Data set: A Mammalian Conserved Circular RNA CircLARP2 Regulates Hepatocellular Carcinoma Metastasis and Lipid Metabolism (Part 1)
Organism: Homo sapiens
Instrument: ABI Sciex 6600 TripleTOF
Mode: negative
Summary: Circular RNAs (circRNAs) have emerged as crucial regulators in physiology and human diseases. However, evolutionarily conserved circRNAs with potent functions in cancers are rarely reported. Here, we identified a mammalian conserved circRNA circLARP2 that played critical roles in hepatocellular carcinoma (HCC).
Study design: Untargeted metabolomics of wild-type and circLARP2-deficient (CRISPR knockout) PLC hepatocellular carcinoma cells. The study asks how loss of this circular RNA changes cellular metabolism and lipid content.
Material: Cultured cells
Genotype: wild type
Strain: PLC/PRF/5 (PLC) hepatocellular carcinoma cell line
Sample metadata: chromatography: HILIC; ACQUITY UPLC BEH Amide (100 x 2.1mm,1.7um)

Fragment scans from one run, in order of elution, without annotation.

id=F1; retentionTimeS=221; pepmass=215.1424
ProductMz|abundance
41.9943|33
59.0106|33
68.0521|67
79.9599|100
94.9252|67
116.0725|100
136.0011|33
171.1530|100

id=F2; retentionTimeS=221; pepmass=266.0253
ProductMz|abundance
42.9992|45
58.0281|4
70.0334|4
74.0244|7
79.9574|24
85.0389|4
86.0448|4
91.0583|4
92.9289|4
108.0183|4
111.0180|4
119.0510|4
130.0906|23
133.0157|9
143.1185|22
150.0436|16
163.0399|4
178.0915|4
180.0697|23
181.0685|9
208.0647|100
222.0754|7

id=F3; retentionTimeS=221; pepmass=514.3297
ProductMz|abundance
130.0874|6
186.1214|14
187.1042|11
222.0775|8
247.0715|6
248.0731|8
252.0905|6
278.0786|6
278.0973|6
292.0750|6
301.9818|6
426.3024|6
470.2939|100
471.2756|6
471.2939|8
501.1621|6

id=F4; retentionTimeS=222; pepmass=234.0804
ProductMz|abundance
68.0150|4
84.0428|4
103.0230|14
105.0366|100
130.0937|6
134.0613|8
143.1167|14
153.0429|4

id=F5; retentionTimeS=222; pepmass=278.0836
ProductMz|abundance
42.0025|11
43.0001|11
82.0312|17
83.0320|6
84.0440|6
113.0451|6
114.0378|100
119.0479|11
130.0345|6
130.0809|6
135.0229|6
141.1067|6
142.1032|6
142.1133|6
144.8652|11
146.8643|22
180.0715|11
198.1370|51
208.0647|11
223.9534|17
242.1204|22
259.9254|17

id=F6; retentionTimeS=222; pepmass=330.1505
ProductMz|abundance
41.9989|51
58.0313|5
74.0232|100
97.0397|4
99.0529|4
111.0580|26
125.0739|22
130.0873|12
183.1486|22
195.1498|7
199.1787|4
223.1487|7
232.9279|4
234.1562|24
235.1442|34
237.1502|4
252.1708|51
257.9266|26
258.1072|4
258.9205|45
284.1566|37
296.1595|47

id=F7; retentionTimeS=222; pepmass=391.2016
ProductMz|abundance
41.9971|25
59.0117|50
74.0196|25
91.0502|25
113.0361|100
120.9813|50
129.1020|25
130.0857|50
140.0737|50
142.0346|50
164.0713|100
166.0807|50
180.0715|50
214.1526|50
222.0774|50
225.1367|50
233.1725|75
235.1399|50
282.0478|50
357.1441|50
372.9777|50
374.1646|50

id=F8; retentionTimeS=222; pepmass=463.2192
ProductMz|abundance
115.0484|8
115.0604|6
127.0459|6
145.0615|6
147.0415|6
164.0695|41
180.0696|6
184.1101|6
186.1232|11
214.1258|6
222.0816|8
235.1033|6
243.1447|6
256.1335|6
268.1309|6
285.1666|6
290.1880|11
334.1789|8
347.2084|11
389.2074|8
433.2000|100
445.2144|36

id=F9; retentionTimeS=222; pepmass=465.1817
ProductMz|abundance
115.0514|16
127.0506|33
128.0329|16
145.0666|93
147.0585|16
164.0713|16
165.0645|16
189.0678|16
212.0726|16
222.0795|24
231.1108|33
242.1116|16
257.0991|16
257.9334|16
260.0794|81
275.1316|24
319.1052|16
347.2032|16
379.1797|16
433.2117|100
435.2086|33
445.2114|24

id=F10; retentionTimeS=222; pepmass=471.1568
ProductMz|abundance
127.0475|9
128.0393|9
134.0450|9
145.0547|18
158.0601|9
178.0858|18
180.0621|9
204.0629|9
206.0589|9
222.0774|18
248.0597|9
248.0796|18
258.9160|9
260.0772|28
409.1666|28
427.1353|18
427.1614|18
429.1385|18
433.1883|18
435.2056|18
465.1701|18
471.1626|100

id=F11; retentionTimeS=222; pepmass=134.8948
ProductMz|abundance
99.9289|100
134.8956|25

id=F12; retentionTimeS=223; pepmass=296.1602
ProductMz|abundance
41.9989|25
61.9908|100
65.0116|25
73.0124|25
73.0340|25
74.0208|50
88.0386|25
101.0049|50
114.0333|25
116.9263|50
119.0126|25
121.0446|25
125.0676|25
130.0857|100
133.0091|25
143.1268|25
144.1254|75
146.8763|25
155.0765|50
164.0515|75
180.0639|75
230.1228|75

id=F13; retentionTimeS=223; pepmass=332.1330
ProductMz|abundance
41.9989|30
46.9946|15
73.0400|15
74.0268|100
87.0539|37
111.0535|15
115.0529|60
116.0498|30
125.0739|22
164.0587|30
173.0516|30
203.0825|84
216.1084|30
252.1708|22
257.9244|22
258.1298|22
258.9250|91
259.9186|22
260.9231|22
280.0196|22
296.1691|22
302.1135|22

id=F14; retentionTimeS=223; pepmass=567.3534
ProductMz|abundance
94.9211|20
152.9977|20
170.0884|20
186.1232|20
209.0976|20
227.1166|100
258.1501|20
307.1016|20
341.1736|20
379.2645|20
413.2640|20
413.2811|40
436.2674|20
470.2815|60
484.2978|20
514.3236|20
524.2465|40
532.2167|20
538.3251|20

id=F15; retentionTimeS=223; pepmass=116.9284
ProductMz|abundance
41.0050|6
43.0213|6
99.9275|100

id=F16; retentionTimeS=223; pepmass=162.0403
ProductMz|abundance
40.0185|17
50.0033|17
61.9919|17
92.0249|50
99.9233|66
100.9301|33
101.9221|17
115.9242|33
117.0282|17
117.9313|100
119.0372|50
143.9298|33

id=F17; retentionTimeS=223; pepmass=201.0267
ProductMz|abundance
41.9989|20
59.0117|80
61.9875|40
74.0280|40
76.0253|20
108.0343|40
121.0261|20
123.0580|40
157.0372|20
160.8423|80
162.8372|100
163.8285|20
163.8392|20
165.8345|20
166.8349|20

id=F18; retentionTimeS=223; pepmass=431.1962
ProductMz|abundance
46.9966|5
116.0665|5
125.0975|5
126.0185|5
127.0507|43
128.0345|14
129.1004|10
140.0654|5
145.0632|100
177.0336|5
178.0821|14
187.0945|10
211.1467|10
214.1526|10
226.0886|24
240.1283|10
241.1332|10
262.1571|10
285.1287|10
297.1857|19
345.1927|27
431.1991|56

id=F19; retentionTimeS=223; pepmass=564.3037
ProductMz|abundance
126.0170|3
127.0538|9
145.0598|9
178.0821|3
226.0844|6
236.0976|6
248.1040|3
256.7591|3
260.0704|3
261.1320|3
266.1146|17
270.7974|6
279.1762|3
282.7751|3
285.1287|3
319.1203|3
321.1769|3
431.1845|6
520.2455|6
534.2805|15
546.2865|6
564.2952|100

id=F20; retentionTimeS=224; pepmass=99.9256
ProductMz|abundance
41.9962|100

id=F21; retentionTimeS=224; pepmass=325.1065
ProductMz|abundance
61.9919|13
92.9275|13
106.9810|13
124.0076|100
146.0855|7
150.8778|7
153.0934|7
166.0155|7
170.8773|7
195.0223|7
195.0459|38
210.0883|7
223.0397|49
228.8415|7
236.0674|13
281.0882|7
307.1066|7

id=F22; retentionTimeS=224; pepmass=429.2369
ProductMz|abundance
59.0117|10
88.0387|10
110.0209|10
115.0454|10
116.0755|30
129.0653|39
129.0717|20
143.1185|10
168.0749|10
171.1456|10
187.0734|10
198.9527|10
215.1511|10
228.1660|10
242.1816|10
299.1705|10
313.0573|10
325.0970|10
385.2039|100
385.2287|30
386.2166|20
399.2202|30

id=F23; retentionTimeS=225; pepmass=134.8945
ProductMz|abundance
99.9261|100
134.8956|35

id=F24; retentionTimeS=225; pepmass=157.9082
ProductMz|abundance
45.9972|4
59.0138|8
61.9897|100
86.0552|4
111.9155|8

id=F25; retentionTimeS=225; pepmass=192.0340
ProductMz|abundance
41.0014|33
46.9966|67
73.9845|67
74.0196|33
74.0280|33
84.0466|33
86.0226|33
92.0478|33
94.0320|33
100.0385|33
119.0341|33
120.0465|100
148.0451|67

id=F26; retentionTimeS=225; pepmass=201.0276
ProductMz|abundance
43.0010|9
59.0117|100
74.0220|9
86.0226|9
108.0300|9
123.0580|34
163.8356|17
166.8367|17

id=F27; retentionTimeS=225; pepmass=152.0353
ProductMz|abundance
45.9887|100

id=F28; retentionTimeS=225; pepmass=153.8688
ProductMz|abundance
93.0440|100
95.9740|50
118.8992|100

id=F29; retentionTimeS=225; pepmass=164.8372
ProductMz|abundance
77.0382|75
77.0443|25
80.9670|25
93.0318|50
99.9219|25
116.9279|100
121.0276|25
164.8390|25

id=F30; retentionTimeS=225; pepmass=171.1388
ProductMz|abundance
43.0213|67
59.0149|33
89.0249|100
134.8630|33
135.0458|33
141.0450|33

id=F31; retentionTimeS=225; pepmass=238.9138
ProductMz|abundance
59.0106|10
74.9911|19
99.9205|10
116.9279|100
119.0433|10
134.0288|10
135.0393|10
135.0491|10
142.9235|29
163.0417|39
176.8934|97
181.0553|19
194.9105|52
207.0363|19
223.0208|19

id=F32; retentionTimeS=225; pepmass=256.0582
ProductMz|abundance
42.0007|14
56.9998|14
114.0903|14
116.9294|27
130.0906|55
142.0815|14
144.1069|55
163.0327|27
166.8675|14
170.0792|14
181.0477|14
184.8679|27
188.0914|100
194.0189|14
201.8389|68
218.1085|27
219.8426|41
219.8530|14
220.0114|55
223.0312|14

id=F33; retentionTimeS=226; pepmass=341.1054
ProductMz|abundance
61.9886|33
92.9302|67
100.9950|33
130.0842|33
143.1084|33
143.1235|100
159.0457|67
163.0417|67
181.0439|67
207.0424|67
229.1158|33
234.0595|67

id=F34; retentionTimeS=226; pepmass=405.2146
ProductMz|abundance
61.9897|20
74.0293|60
87.0526|40
87.0579|60
88.0387|20
140.0737|20
141.1084|20
146.0566|20
169.0948|20
181.0477|20
186.1194|20
187.1022|20
207.0485|40
242.1204|40
243.1272|20
273.1587|100
341.0906|20
341.1062|40
405.2113|40

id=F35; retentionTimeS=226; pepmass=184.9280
ProductMz|abundance
57.0327|14
59.0138|14
61.9886|100

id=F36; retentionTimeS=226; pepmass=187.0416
ProductMz|abundance
43.0001|13
115.0197|100
187.0407|11

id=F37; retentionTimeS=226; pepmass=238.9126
ProductMz|abundance
59.0138|20
61.9897|20
96.9635|40
99.9261|20
114.0888|40
116.9278|100
117.9328|20
119.0478|20
126.0989|20
130.0857|60
135.0441|60
135.0539|20
142.9252|80
144.1018|40
149.0023|20
159.8902|20
163.0344|20
176.8915|60
181.0514|20
188.1010|20
194.9065|60
223.0228|80

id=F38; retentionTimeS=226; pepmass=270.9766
ProductMz|abundance
43.0010|50
74.0232|25
92.9261|50
94.9238|75
94.9320|25
101.0317|25
115.0182|100
115.0483|25
125.0377|50
143.0478|75
143.0562|25
154.9435|25
181.0514|25
187.0772|25
208.9492|25
223.0417|25
234.9524|50
252.9612|100
252.9836|25

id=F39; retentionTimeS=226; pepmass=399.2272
ProductMz|abundance
100.0385|50
116.0725|100
129.0620|50
130.0857|50
138.9700|50
143.0444|50
143.1150|100
197.0644|50
198.9903|50
211.1445|50
238.1574|100
242.1859|50
300.0362|50
313.2213|50
355.2162|50
399.2312|100

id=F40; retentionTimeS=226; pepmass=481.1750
ProductMz|abundance
189.0697|100
229.0944|33
313.2238|33
394.1350|33
399.2003|33
399.2340|33
419.1750|33
451.1667|67

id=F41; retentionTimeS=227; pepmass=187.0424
ProductMz|abundance
43.0010|13
115.0197|100
187.0426|10

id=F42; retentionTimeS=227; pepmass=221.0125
ProductMz|abundance
115.0182|100
130.9815|5
148.9886|15
187.0407|23

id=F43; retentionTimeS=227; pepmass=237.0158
ProductMz|abundance
41.9980|33
43.0001|100
59.0106|33
87.0041|33
102.9645|33
115.0197|33
120.9781|67
130.9702|33
144.9447|33
146.9801|100
148.9903|100
150.0504|33
167.0417|33
174.9848|33
175.0016|67
187.0464|33
219.0099|67

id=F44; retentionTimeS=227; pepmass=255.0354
ProductMz|abundance
42.9992|5
61.9853|11
76.9703|5
89.0223|5
94.9800|16
118.9804|5
120.9735|5
148.0450|5
159.0456|5
166.8584|11
175.0034|11
184.8754|5
189.0909|5
193.0278|16
198.9566|5
201.8309|16
219.0141|100
219.8404|11

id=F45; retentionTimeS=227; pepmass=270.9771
ProductMz|abundance
42.9973|14
92.9275|41
94.9252|41
96.9179|14
115.0197|41
115.0468|14
123.0455|14
125.0330|14
126.0358|14
135.0458|27
143.0495|100
154.9453|27
162.9286|14
180.9436|14
186.0465|14
193.0219|14
198.9507|14
198.9626|27
219.0120|41
234.9481|27
234.9632|27
252.9635|68

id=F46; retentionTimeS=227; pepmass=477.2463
ProductMz|abundance
74.0050|100
86.0252|67
86.0304|33
115.0182|33
120.0095|67
143.1218|33
151.9844|100
171.8761|33
280.2665|100
307.0450|33
312.2100|33
312.2323|33
324.2563|100
358.2363|67
385.2506|67

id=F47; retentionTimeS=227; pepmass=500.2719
ProductMz|abundance
151.9861|11
186.0849|22
186.0964|22
266.7980|11
286.1878|11
312.2298|22
358.2469|11
438.2477|11
456.2068|11
456.2548|100

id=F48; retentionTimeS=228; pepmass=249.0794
ProductMz|abundance
42.9992|8
89.0249|47
115.0182|100
159.0456|18
177.0578|11
249.0809|14

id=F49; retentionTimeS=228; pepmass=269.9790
ProductMz|abundance
114.0228|9
130.0825|18
143.1218|100
155.1150|9
185.1296|9
251.9543|9
251.9766|18

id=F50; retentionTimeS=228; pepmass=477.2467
ProductMz|abundance
74.0062|100
86.0239|67
120.0110|33
151.9792|100
187.0426|33
260.7892|33
280.2618|33
283.2690|33
312.2398|67
324.2462|100
343.1307|33
358.2363|100
477.2424|33

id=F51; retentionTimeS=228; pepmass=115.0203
ProductMz|abundance
43.0038|50
45.0011|100

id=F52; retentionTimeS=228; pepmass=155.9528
ProductMz|abundance
42.0016|25
60.0154|25
61.9897|100
99.9246|25
120.9024|25

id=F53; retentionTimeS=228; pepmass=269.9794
ProductMz|abundance
42.0043|33
61.9853|33
94.9211|33
99.9232|67
99.9317|33
114.0168|33
115.0167|33
137.0452|33
143.0394|33
144.0377|33
144.0562|33
155.9579|67
251.9744|100

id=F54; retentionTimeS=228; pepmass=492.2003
ProductMz|abundance
199.0002|50
201.0272|100
204.0849|100
246.9919|50

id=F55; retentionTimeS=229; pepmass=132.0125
ProductMz|abundance
63.9476|100

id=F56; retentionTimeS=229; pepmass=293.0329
ProductMz|abundance
43.0158|5
61.9886|5
89.0249|100
115.0212|5
143.0479|5
203.0285|5
207.1152|5
221.0129|5

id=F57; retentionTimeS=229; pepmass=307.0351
ProductMz|abundance
89.0263|34
94.9239|16
128.9855|10
140.9915|10
143.0042|45
143.0411|6
144.9786|6
155.0450|10
189.0350|10
200.9675|18
214.9862|100
217.0017|31
217.0183|10
232.9966|6
235.0150|6
249.0766|13
249.0899|6

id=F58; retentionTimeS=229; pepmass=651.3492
ProductMz|abundance
78.9616|27
92.9261|14
152.9925|100
170.9986|14
187.0984|27
241.0153|14
246.9787|14
335.2740|14
335.2895|14
425.0325|14
435.2408|88
436.2498|14
439.0100|27
522.2698|27
590.3271|14
615.3068|14

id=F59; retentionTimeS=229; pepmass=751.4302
ProductMz|abundance
254.1292|4
254.1494|8
255.2325|12
455.0013|4
480.0277|4
588.3725|4
651.3436|12
651.3831|4
659.4482|12
659.4662|8
680.3557|4
692.3157|8
692.3453|8
692.3823|4
717.4326|4
751.4240|100

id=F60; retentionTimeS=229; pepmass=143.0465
ProductMz|abundance
74.0220|100

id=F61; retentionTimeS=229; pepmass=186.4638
ProductMz|abundance
43.0010|17
114.0258|6
115.0197|100

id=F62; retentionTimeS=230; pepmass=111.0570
ProductMz|abundance
40.0238|75
41.0023|25
42.0016|100

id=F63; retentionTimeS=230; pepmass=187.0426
ProductMz|abundance
43.0001|15
115.0197|100
187.0406|8
